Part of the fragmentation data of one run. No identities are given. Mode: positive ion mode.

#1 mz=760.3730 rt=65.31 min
184.0725 / 999, 281.0494 / 185, 149.0444 / 147
299.0603 / 141, 221.0837 / 117, 343.0135 / 96
341.0164 / 95, 283.0464 / 86, 760.3788 / 84
359.0268 / 79, 301.0579 / 70, 417.0335 / 67
357.0637 / 57, 361.0240 / 55, 355.0685 / 55
282.0521 / 51, 342.0152 / 51, 225.0411 / 51
415.0341 / 50, 360.0308 / 46, 416.0375 / 41
431.0924 / 39, 147.0644 / 36, 124.9992 / 31
356.0716 / 31, 223.0790 / 30

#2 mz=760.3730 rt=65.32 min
505.0978 / 999, 184.0839 / 893, 281.0341 / 737
431.1545 / 466, 283.0500 / 422, 503.0587 / 418
742.9333 / 406, 504.0988 / 401, 282.0380 / 297
429.0911 / 269, 619.6474 / 197, 741.7523 / 192
299.0482 / 183, 430.1188 / 174, 357.0872 / 138
340.9873 / 106, 301.0935 / 103, 300.1620 / 82
355.1263 / 78, 343.0327 / 76, 506.1373 / 51
342.0735 / 51, 221.0628 / 48, 699.8012 / 48
446.8130 / 45, 358.8750 / 44, 743.8484 / 42
575.6141 / 37, 415.0737 / 36, 724.8981 / 32
701.8936 / 32, 356.1728 / 32, 223.1213 / 31

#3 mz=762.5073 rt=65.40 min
184.0674 / 999, 577.6136 / 712, 744.8914 / 631
727.8522 / 600, 745.7918 / 515, 505.1697 / 468
507.1780 / 377, 283.0728 / 327, 702.8739 / 291
281.0670 / 284, 743.8475 / 254, 506.2134 / 251
431.1303 / 221, 282.1926 / 202, 432.1229 / 199
433.1534 / 160, 701.8246 / 150, 284.0483 / 128
393.4591 / 125, 504.1091 / 122, 301.1178 / 111
688.7883 / 99, 430.1660 / 99, 285.1372 / 93
621.8518 / 91, 357.0912 / 78, 343.1100 / 75
716.8799 / 72, 704.7297 / 71, 717.7203 / 68
299.1152 / 67, 706.7640 / 66, 429.1600 / 63
408.4793 / 62, 345.0968 / 55, 185.2247 / 51

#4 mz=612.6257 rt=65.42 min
262.2592 / 999, 594.6848 / 256, 595.6075 / 148
355.0662 / 128, 357.1502 / 124, 264.2993 / 120
356.2706 / 67, 547.5981 / 66, 577.5359 / 53
141.1302 / 50, 505.6514 / 42, 559.6738 / 40
529.6755 / 40, 540.6058 / 38, 593.7801 / 38
524.6475 / 38, 179.0932 / 36, 576.6566 / 34
155.1891 / 33, 556.7465 / 32, 507.6648 / 32
115.1204 / 31

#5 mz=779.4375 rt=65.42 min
340.0032 / 999, 371.0449 / 450, 373.0410 / 242
405.4070 / 229, 372.0478 / 215, 184.0725 / 198
654.6119 / 92, 387.3972 / 77, 655.6152 / 61
109.1005 / 51, 185.0758 / 49, 97.1003 / 46
95.0846 / 41, 111.1162 / 38, 123.1161 / 37

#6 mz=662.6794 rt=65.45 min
607.3667 / 999, 644.6891 / 790, 645.6823 / 148
551.2809 / 144, 462.3881 / 117, 518.5319 / 110
434.4317 / 62, 490.4973 / 58, 616.6450 / 46
406.3305 / 45, 626.7307 / 44, 517.5003 / 44
630.6673 / 40, 608.0221 / 38, 461.4136 / 36
602.5392 / 31, 433.3405 / 30

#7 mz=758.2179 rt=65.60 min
281.0500 / 999, 149.0442 / 699, 299.0603 / 688
184.0727 / 620, 282.0504 / 619, 341.0160 / 596
221.0834 / 565, 342.0167 / 539, 359.0263 / 535
416.0352 / 455, 415.0350 / 390, 355.0680 / 359
360.0280 / 349, 300.0614 / 330, 356.0683 / 296
225.0420 / 253, 147.0647 / 248, 222.0843 / 148
430.0858 / 145, 429.0871 / 144, 344.9727 / 142
239.0941 / 141, 326.9644 / 130, 207.0316 / 128
226.0427 / 103, 150.0430 / 98, 476.0016 / 84
740.7318 / 81, 285.0108 / 76, 286.0085 / 74
327.9675 / 73, 240.0941 / 72, 266.9969 / 68
345.9712 / 64, 167.0551 / 58, 504.0955 / 56

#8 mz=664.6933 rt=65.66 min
496.2668 / 999, 552.3297 / 506, 495.2633 / 414
440.2045 / 190, 439.2012 / 114, 608.3937 / 110
551.3260 / 104, 352.3934 / 65, 646.6833 / 62
395.2611 / 32, 140.9665 / 31

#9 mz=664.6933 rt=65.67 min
608.4413 / 999, 646.6558 / 246, 647.6064 / 206
607.6363 / 157, 552.3642 / 120, 629.6726 / 64
551.3836 / 42

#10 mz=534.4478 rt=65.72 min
516.5623 / 999, 517.5188 / 359, 284.2488 / 175
498.5135 / 101, 506.7059 / 90, 450.4688 / 88
504.5770 / 84, 492.6912 / 77, 366.3547 / 68
137.1815 / 65, 280.3214 / 62, 490.8197 / 60

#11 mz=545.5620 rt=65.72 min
545.5663 / 999, 123.1163 / 267, 109.1006 / 238
167.1424 / 201, 149.1318 / 146, 191.1786 / 136
121.1005 / 127, 95.0849 / 120, 137.1319 / 120
125.0955 / 97, 97.1005 / 93, 111.1163 / 88
177.1630 / 67, 527.5553 / 67, 135.1165 / 63
151.1474 / 60, 107.0849 / 59, 97.0641 / 59
125.1319 / 53, 163.1475 / 45, 139.1112 / 36
165.1633 / 33, 205.1945 / 31, 111.0797 / 29
181.1573 / 25, 233.2253 / 22, 209.1887 / 20
233.1526 / 18, 99.1161 / 14, 93.0693 / 14
99.0799 / 13, 179.1790 / 13, 487.5271 / 12
113.0955 / 12, 139.1478 / 12, 195.1728 / 11

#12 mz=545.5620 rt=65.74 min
527.6090 / 999, 528.5405 / 182, 167.1556 / 178
191.2244 / 141, 233.1989 / 68, 123.1610 / 63
149.1308 / 62, 177.1732 / 52, 151.0597 / 49
205.2571 / 35, 139.1308 / 32, 501.6836 / 30

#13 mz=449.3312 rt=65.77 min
291.1106 / 999, 431.3723 / 858, 290.1392 / 767
141.0960 / 642, 289.1494 / 600, 309.2939 / 575
99.1354 / 302, 100.1006 / 252, 308.3838 / 222
432.4272 / 160, 413.4890 / 127, 151.0819 / 122
111.0996 / 101, 365.4239 / 100, 295.3652 / 94
307.3365 / 84, 281.3175 / 83, 149.0876 / 83
267.2680 / 70, 391.3439 / 70, 305.3603 / 68
393.2933 / 61, 165.0449 / 59, 279.1541 / 55
351.3995 / 54, 323.3444 / 50, 245.2510 / 49
97.1317 / 46, 109.0928 / 37, 150.0592 / 36
183.1981 / 35, 125.0974 / 35, 333.3790 / 34
155.0838 / 33, 353.1844 / 33, 255.2025 / 32

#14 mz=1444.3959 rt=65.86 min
1409.3624 / 999, 429.1651 / 448, 1408.4009 / 344
355.1362 / 314, 503.2859 / 305, 430.1752 / 252
356.1845 / 231, 341.2034 / 170, 1268.2430 / 135
1392.6539 / 115, 1407.5366 / 108, 1187.0609 / 102
1384.3943 / 102, 505.1544 / 93, 578.2636 / 87
1427.2727 / 81, 344.9644 / 78, 1359.9640 / 77
326.1081 / 75, 1176.1366 / 66, 871.7969 / 66
431.0793 / 66, 590.7046 / 65, 851.5703 / 61
343.1425 / 61, 1058.9438 / 54, 1322.1488 / 54
825.5492 / 54, 852.6813 / 53, 1340.4257 / 52
357.1561 / 52, 576.9911 / 51, 711.6940 / 51
705.3811 / 50, 867.7603 / 50, 822.8539 / 50

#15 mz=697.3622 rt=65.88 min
641.6068 / 999, 679.7515 / 234, 323.3464 / 223
680.4464 / 200, 356.4393 / 122, 640.7807 / 108
585.6381 / 101, 678.7565 / 89, 340.0159 / 65
311.3777 / 46, 357.3792 / 44

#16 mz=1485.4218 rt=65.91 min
1441.2899 / 999, 1048.8855 / 642, 1467.8934 / 605
1043.0585 / 565, 935.0425 / 505, 1027.9581 / 486
881.4330 / 456, 1065.8988 / 431, 1272.0792 / 428
1442.0814 / 408, 820.6934 / 407, 1467.1205 / 390
885.6714 / 352, 1096.9158 / 349, 704.0227 / 325
879.5922 / 312, 832.9639 / 303, 922.7084 / 277
907.4181 / 271, 852.6361 / 268, 1026.8489 / 248
908.7744 / 246, 845.0260 / 238, 1423.9205 / 225
1353.2479 / 223, 834.6993 / 202, 1458.3076 / 202
1413.2122 / 183, 600.0380 / 170, 1213.1349 / 162
531.5944 / 160, 1281.9646 / 154, 564.5433 / 136
1334.7059 / 125, 547.4868 / 121, 1301.1625 / 119

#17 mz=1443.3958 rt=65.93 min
1408.3572 / 999, 429.1231 / 523, 355.0830 / 355
1407.6135 / 272, 430.1357 / 247, 503.0521 / 208
504.2105 / 198, 1406.6226 / 142, 1425.2573 / 123
446.2537 / 121, 356.1300 / 107, 326.9711 / 95
325.0262 / 87, 921.2017 / 72, 371.2012 / 70
1372.7286 / 69, 340.9875 / 67, 1175.0253 / 64
764.5561 / 58, 879.6028 / 57, 577.1728 / 55
341.8122 / 52, 839.6378 / 49, 1391.1422 / 46
359.1653 / 46, 523.8478 / 44, 1389.2148 / 38
1303.0332 / 36, 847.5984 / 35, 667.2612 / 35
652.1972 / 35, 985.0171 / 33, 860.5829 / 33
1405.8331 / 32, 1170.1093 / 31

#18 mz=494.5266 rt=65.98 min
439.2472 / 999, 476.5423 / 392, 370.4529 / 129
477.6544 / 60, 449.4683 / 52, 325.3297 / 39
383.2722 / 37, 463.7513 / 36, 458.6507 / 33

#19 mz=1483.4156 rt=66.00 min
1328.9746 / 999, 1438.7775 / 981, 905.6432 / 852
1132.9634 / 756, 874.7920 / 725, 879.7428 / 675
1447.4254 / 662, 604.7075 / 647, 830.8054 / 580
957.7948 / 527, 880.7014 / 521, 1468.1627 / 464
878.9673 / 461, 804.6996 / 453, 1155.0571 / 403
892.4786 / 383, 921.6132 / 375, 593.4640 / 374
608.5292 / 359, 974.2511 / 345, 1208.5624 / 333
842.8695 / 274, 703.7196 / 273, 757.4703 / 251
1465.3497 / 249, 865.4747 / 240, 857.9684 / 230
540.6349 / 229, 636.6101 / 217, 963.7842 / 206
1123.0601 / 200, 711.5358 / 194, 1224.2173 / 177
1045.6519 / 170, 1202.0154 / 161, 490.1129 / 151

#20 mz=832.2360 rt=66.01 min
355.0686 / 999, 281.0500 / 471, 221.0834 / 454
299.0605 / 303, 149.0442 / 283, 341.0163 / 258
415.0350 / 226, 285.0085 / 186, 359.0271 / 176
225.0421 / 151, 239.0940 / 134, 400.9826 / 119
266.9979 / 114, 147.0650 / 101, 344.9753 / 75
429.0864 / 60, 184.0726 / 58, 207.0315 / 58
326.9644 / 58, 418.9931 / 36

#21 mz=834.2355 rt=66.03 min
355.0684 / 999, 221.0833 / 692, 357.0659 / 659
281.0498 / 617, 356.0688 / 525, 149.0441 / 473
299.0603 / 404, 225.0419 / 264, 283.0469 / 251
341.0163 / 247, 285.0085 / 241, 239.0938 / 217
417.0327 / 194, 415.0339 / 193, 282.0502 / 187
359.0268 / 187, 147.0649 / 174, 343.0144 / 174
222.0839 / 161, 266.9986 / 151, 300.0607 / 143
223.0789 / 142, 400.9818 / 134, 301.0578 / 131
342.0170 / 125, 416.0344 / 122, 402.9797 / 104
207.0315 / 100, 361.0251 / 97, 360.0265 / 96
286.0081 / 84, 344.9749 / 83, 287.0052 / 74
326.9648 / 60, 240.0949 / 57, 401.9808 / 54

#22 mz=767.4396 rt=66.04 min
393.3710 / 999, 375.3418 / 360, 750.4745 / 260
749.8258 / 231, 339.9734 / 167, 711.5524 / 93
748.7433 / 59, 710.5994 / 40

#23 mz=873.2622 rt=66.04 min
184.0725 / 999, 185.0759 / 122, 186.0770 / 102
341.9749 / 56, 783.7095 / 52, 206.8674 / 51
619.2639 / 50, 812.9462 / 49, 556.2065 / 49
799.7515 / 49, 674.1838 / 47, 755.9899 / 47
233.9978 / 46, 472.7053 / 45, 138.8186 / 44
269.7594 / 42, 203.8779 / 41, 113.1305 / 39

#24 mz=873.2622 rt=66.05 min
854.9597 / 999, 687.6916 / 679, 855.9318 / 659
813.8168 / 379, 812.8242 / 340, 688.6954 / 313
814.9584 / 297, 817.6722 / 187, 599.7292 / 173
184.0729 / 169, 838.0698 / 156, 589.6121 / 139
829.8370 / 118, 798.8706 / 114, 739.7576 / 111
800.0508 / 102, 850.2042 / 87, 526.3778 / 80
617.7458 / 74, 717.3395 / 73, 856.8215 / 72
632.7763 / 71, 787.9695 / 71, 559.6783 / 70
785.8904 / 69, 828.2117 / 69, 760.8497 / 67
784.8242 / 67, 864.0469 / 63, 815.8309 / 63
842.0020 / 62, 590.5464 / 62, 616.2891 / 62
324.1332 / 60, 757.6039 / 58, 775.9555 / 56

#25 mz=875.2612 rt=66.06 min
857.9976 / 999, 815.8180 / 660, 857.0199 / 641
815.0168 / 277, 689.8879 / 261, 817.9307 / 203
601.5863 / 174, 184.0819 / 156, 816.6810 / 148
789.8990 / 139, 630.6846 / 130, 337.3674 / 119
622.5862 / 119, 690.8749 / 108, 830.0411 / 108
575.5262 / 106, 227.2111 / 100, 700.7988 / 95
771.0717 / 90, 801.9474 / 87, 410.3368 / 86
839.9627 / 85, 744.9025 / 84, 757.0058 / 79
811.7576 / 76, 837.8664 / 75, 685.8587 / 70
688.6468 / 64, 221.2096 / 64, 562.5132 / 64
801.2264 / 62, 455.0984 / 60, 804.1696 / 60
699.7155 / 59, 584.9787 / 58, 788.1002 / 58

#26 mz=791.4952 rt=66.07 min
435.4662 / 999, 417.4747 / 487, 606.6421 / 255
321.9955 / 212, 774.6282 / 166, 773.9815 / 101

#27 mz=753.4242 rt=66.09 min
379.3775 / 999, 736.5226 / 389, 361.4111 / 378
340.0550 / 272, 735.9171 / 184, 697.7075 / 67
696.7189 / 49, 734.7964 / 47

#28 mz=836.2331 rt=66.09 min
357.0657 / 999, 221.0835 / 635, 355.0685 / 579
356.0688 / 556, 149.0441 / 544, 281.0498 / 520
283.0470 / 487, 299.0606 / 345, 301.0583 / 335
358.0661 / 330, 343.0141 / 320, 223.0797 / 315
282.0504 / 286, 359.0613 / 274, 222.0843 / 231
417.0339 / 211, 300.0606 / 210, 287.0052 / 199
239.0938 / 198, 225.0418 / 195, 361.0245 / 187
147.0652 / 184, 151.0411 / 184, 285.0085 / 180
286.0074 / 155, 341.0157 / 147, 402.9800 / 142
342.0154 / 130, 227.0389 / 126, 284.0473 / 118
268.9942 / 117, 266.9969 / 103, 226.0419 / 101
419.0312 / 96, 240.0940 / 96, 418.0356 / 94

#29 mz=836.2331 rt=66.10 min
357.1055 / 999, 355.0994 / 487, 356.1058 / 443
358.1034 / 338, 359.0701 / 293, 283.0444 / 201
431.1597 / 188, 505.1442 / 169, 819.1743 / 167
281.0604 / 129, 507.1282 / 126, 506.1796 / 114
282.0444 / 95, 269.0075 / 82, 430.1464 / 65
432.1184 / 61, 268.0434 / 57, 343.0993 / 57
579.2280 / 57, 504.1352 / 56, 285.0358 / 56
284.1234 / 52, 476.5489 / 46, 433.1656 / 45
266.9945 / 45, 223.0965 / 44, 580.2106 / 44
301.1093 / 42, 429.2391 / 41, 581.1986 / 37
221.0274 / 35, 287.1072 / 34, 299.0750 / 31
503.2914 / 31, 340.9562 / 31

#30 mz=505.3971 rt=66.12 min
487.5818 / 999, 151.1663 / 151, 449.5363 / 142
379.4451 / 136, 417.2705 / 118, 488.5767 / 118
393.4630 / 116, 123.1359 / 116, 283.1025 / 95
109.1269 / 86, 351.4186 / 86, 281.1604 / 82
337.3609 / 78, 365.4362 / 74, 295.3288 / 70
179.2113 / 68, 486.7490 / 67, 459.8604 / 55
253.2318 / 53, 153.1608 / 47, 319.3531 / 44
477.5517 / 44, 463.6585 / 37, 343.1122 / 34
496.3538 / 31, 416.0828 / 31

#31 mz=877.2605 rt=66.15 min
817.8187 / 999, 858.7380 / 418, 859.8867 / 372
687.9187 / 184, 818.7177 / 168, 819.9079 / 168
831.7831 / 147, 623.8408 / 136, 380.3243 / 129
745.9115 / 122, 384.7671 / 122, 860.8574 / 109
792.6556 / 103, 603.5768 / 96, 184.0552 / 94
606.8693 / 78, 840.1072 / 76, 744.3275 / 75
501.4324 / 74, 632.9050 / 73, 796.0279 / 73
368.3484 / 72, 223.2759 / 72, 816.7732 / 72
721.8946 / 70, 595.5062 / 67, 255.2363 / 66
692.6093 / 65, 844.9461 / 63, 337.2745 / 59
593.5416 / 58, 324.8334 / 58, 478.5802 / 56
773.8492 / 56, 403.9439 / 55, 803.9356 / 53

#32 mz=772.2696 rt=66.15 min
221.0834 / 999, 225.0420 / 551, 149.0442 / 427
281.0500 / 398, 239.0940 / 292, 299.0605 / 251
207.0315 / 216, 295.1018 / 207, 147.0650 / 146
355.0687 / 106, 369.1204 / 80, 167.0546 / 50
209.0107 / 43, 184.0726 / 35

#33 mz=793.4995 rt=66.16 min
435.5233 / 999, 437.5107 / 909, 417.4953 / 647
436.5186 / 630, 776.6958 / 615, 419.5079 / 547
775.9073 / 471, 324.0900 / 190, 321.9649 / 180
608.7187 / 145, 323.0808 / 141, 434.8715 / 122
774.7797 / 120, 737.8226 / 61, 279.1863 / 50
249.2859 / 39, 747.9440 / 39, 730.8008 / 38
734.5852 / 34, 493.5506 / 31, 184.1173 / 30
757.8263 / 30

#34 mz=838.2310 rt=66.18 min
357.0424 / 999, 359.0483 / 764, 358.0562 / 709
356.0997 / 371, 355.0632 / 267, 820.9927 / 248
283.0195 / 219, 507.1024 / 205, 360.0906 / 187
653.5677 / 174, 361.0670 / 165, 791.7015 / 160
433.0787 / 149, 779.6779 / 132, 778.7525 / 129
284.9768 / 129, 506.0956 / 123, 431.1282 / 118
283.9841 / 115, 505.1992 / 104, 761.5861 / 98
281.1239 / 91, 432.1279 / 88, 508.0586 / 84
509.1559 / 82, 269.0294 / 74, 697.6915 / 73
819.9672 / 70, 581.1089 / 70, 429.9825 / 66
477.4821 / 66, 282.0155 / 61, 434.0812 / 56
500.4072 / 56, 267.9994 / 55, 474.4362 / 54

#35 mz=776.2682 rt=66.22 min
221.0833 / 999, 223.0798 / 693, 149.0442 / 657
184.0725 / 652, 225.0420 / 536, 222.0837 / 450
227.0386 / 397, 283.0474 / 357, 239.0940 / 342
281.0497 / 288, 226.0423 / 273, 207.0316 / 246
151.0407 / 243, 147.0649 / 213, 241.0904 / 206
301.0577 / 201, 299.0605 / 177, 282.0503 / 172
240.0953 / 155, 297.0991 / 154, 209.0277 / 147
150.0432 / 136, 295.1020 / 128, 300.0611 / 123
224.0809 / 103, 284.0473 / 93, 296.1025 / 91
302.0580 / 88, 208.0312 / 84, 357.0630 / 78
167.0547 / 75, 371.1183 / 70, 285.0454 / 65
225.0764 / 61, 299.0952 / 45, 358.0660 / 42

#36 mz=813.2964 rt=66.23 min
184.0726 / 999, 339.2880 / 163, 207.9976 / 104
421.3665 / 41, 700.4214 / 36, 109.1004 / 34
756.4824 / 33, 124.9992 / 32

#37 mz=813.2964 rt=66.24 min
474.4245 / 999, 795.8025 / 378, 794.7918 / 343
475.4165 / 283, 392.3159 / 268, 184.0105 / 260
756.6452 / 148, 390.2689 / 142, 339.2894 / 130
421.3969 / 110, 420.3650 / 108, 502.4233 / 91
500.4445 / 74, 393.2817 / 69, 753.8339 / 61
757.5941 / 61, 725.5525 / 56, 627.5980 / 52
755.7010 / 52, 671.8067 / 51, 628.6559 / 47
418.3382 / 44, 391.3578 / 44, 423.4397 / 42
340.3173 / 42, 672.7498 / 38, 605.7848 / 37
364.3756 / 36, 501.5686 / 32, 446.3062 / 31
207.9517 / 31, 448.3911 / 31, 422.4303 / 30
754.7449 / 30

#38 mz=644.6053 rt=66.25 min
626.6433 / 999, 262.2572 / 404, 627.6019 / 170
609.5453 / 107, 614.6552 / 91, 588.4620 / 85
342.4176 / 57, 586.6486 / 53, 276.3353 / 39
392.4096 / 38, 264.2800 / 34, 343.3788 / 34

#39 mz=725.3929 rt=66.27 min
351.3602 / 999, 707.8231 / 668, 708.5100 / 487
669.6204 / 389, 333.3734 / 291, 339.9988 / 202
706.9722 / 145, 668.6675 / 100, 594.6835 / 94
697.5801 / 76, 665.6063 / 68, 667.8156 / 60
664.7431 / 50, 690.8577 / 46, 364.3134 / 46
627.7032 / 42, 666.6573 / 39, 585.2687 / 39
651.4799 / 37, 475.4496 / 36, 607.6846 / 35
352.0366 / 31, 515.4661 / 30

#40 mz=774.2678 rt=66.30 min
221.0833 / 999, 225.0419 / 516, 149.0441 / 462
281.0497 / 323, 239.0938 / 299, 223.0798 / 296
222.0838 / 257, 299.0602 / 198, 207.0314 / 191
295.1015 / 175, 147.0648 / 171, 283.0468 / 152
226.0419 / 140, 227.0381 / 132, 282.0503 / 126
301.0579 / 93, 240.0942 / 84, 297.0985 / 79
300.0603 / 73, 369.1197 / 72, 151.0406 / 71
296.1021 / 70, 241.0903 / 62, 167.0549 / 61
355.0687 / 59, 209.0124 / 51, 357.0659 / 51
209.0234 / 49, 371.1200 / 48, 150.0429 / 46
356.0674 / 43, 208.0315 / 39, 370.1185 / 35

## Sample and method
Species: Homo sapiens
MS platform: LTQ Orbitrap Velos
Study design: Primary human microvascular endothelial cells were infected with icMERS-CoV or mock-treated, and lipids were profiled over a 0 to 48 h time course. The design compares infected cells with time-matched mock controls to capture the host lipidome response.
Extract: MPLEx chloroform phase (lipids)
Method: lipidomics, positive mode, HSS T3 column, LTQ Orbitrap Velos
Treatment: icMERS-CoV infection
Material: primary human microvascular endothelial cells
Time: 48 h
Data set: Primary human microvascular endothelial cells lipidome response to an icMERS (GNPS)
